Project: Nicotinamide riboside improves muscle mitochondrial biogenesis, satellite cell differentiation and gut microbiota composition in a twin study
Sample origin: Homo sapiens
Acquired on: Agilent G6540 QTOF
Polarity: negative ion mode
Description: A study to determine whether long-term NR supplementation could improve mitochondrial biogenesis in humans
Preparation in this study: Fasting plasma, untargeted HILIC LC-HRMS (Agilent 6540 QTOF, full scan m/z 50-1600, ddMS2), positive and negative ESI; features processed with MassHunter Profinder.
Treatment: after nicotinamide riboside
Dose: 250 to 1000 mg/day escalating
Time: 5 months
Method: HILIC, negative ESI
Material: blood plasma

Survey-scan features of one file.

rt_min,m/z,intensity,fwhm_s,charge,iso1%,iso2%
11.50,869.001,1.9e3,45,-,-,-
11.53,726.999,2.1e3,42,-,-,-
11.53,364.990,2.0e3,6,-,-,-
11.54,452.990,2.3e3,6,-,-,-
11.55,242.989,1.9e3,48,-,-,-
11.58,336.989,2.6e3,50,-,-,-
11.59,258.998,2.5e3,45,-,-,-
11.59,334.987,2.2e3,5,-,-,-
11.59,764.999,2.1e3,49,-,-,-
11.60,662.998,2.3e3,88,-,-,-
11.63,438.998,2.8e3,6,-,-,-
11.63,492.990,2.2e3,7,-,-,-
11.64,690.998,1.9e3,50,-,-,-
11.65,720.999,2.1e3,68,-,-,-
11.66,398.999,2.1e3,4,-,-,-
11.69,392.988,2.7e3,44,-,-,-
11.69,274.988,2.0e3,10,-,-,-
11.69,729.000,2.0e3,57,-,-,-
11.71,444.989,2.7e3,56,-,-,-
11.71,745.000,2.2e3,19,-,-,-
11.72,746.999,2.0e3,68,-,-,-
11.78,280.987,2.4e3,22,-,-,-
11.81,290.990,2.0e3,17,-,-,-
11.85,777.000,2.2e3,71,-,-,-
11.85,402.989,2.1e3,6,-,-,-
11.85,883.004,2.0e3,19,-,-,-
11.86,342.986,2.5e3,7,-,-,-
11.86,274.987,2.4e3,19,-,-,-
11.87,226.989,2.2e3,7,-,-,-
11.90,556.990,2.1e3,5,-,-,-
11.90,252.990,2.1e3,17,-,-,-
11.91,404.999,2.3e3,6,-,-,-
11.93,236.981,2.0e3,45,-,-,-
11.94,258.998,2.2e3,8,-,-,-
11.94,240.990,2.0e3,14,-,-,-
11.95,524.998,2.2e3,12,-,-,-
11.95,801.001,2.0e3,88,-,-,-
11.96,302.989,2.4e3,76,-,-,-
11.97,701.002,2.0e3,8,-,-,-
11.99,330.990,2.1e3,10,-,-,-
12.02,538.990,1.9e3,5,-,-,-
12.03,875.003,1.9e3,78,-,-,-
12.10,334.989,2.3e3,17,-,-,-
12.14,246.984,2.0e3,10,-,-,-
12.15,316.988,2.2e3,13,-,-,-
12.16,240.990,2.4e3,8,-,-,-
12.18,259.000,2.2e3,10,-,-,-
12.18,286.980,2.2e3,6,-,-,-
12.19,734.998,2.0e3,67,-,-,-
12.20,280.987,2.0e3,12,-,-,-
12.21,426.989,2.8e3,69,-,-,-
12.24,494.989,2.5e3,6,-,-,-
12.25,396.990,2.5e3,6,-,-,-
12.25,487.000,2.3e3,2,-,-,-
12.28,302.988,2.4e3,4,-,-,-
12.37,312.990,1.9e3,6,-,-,-
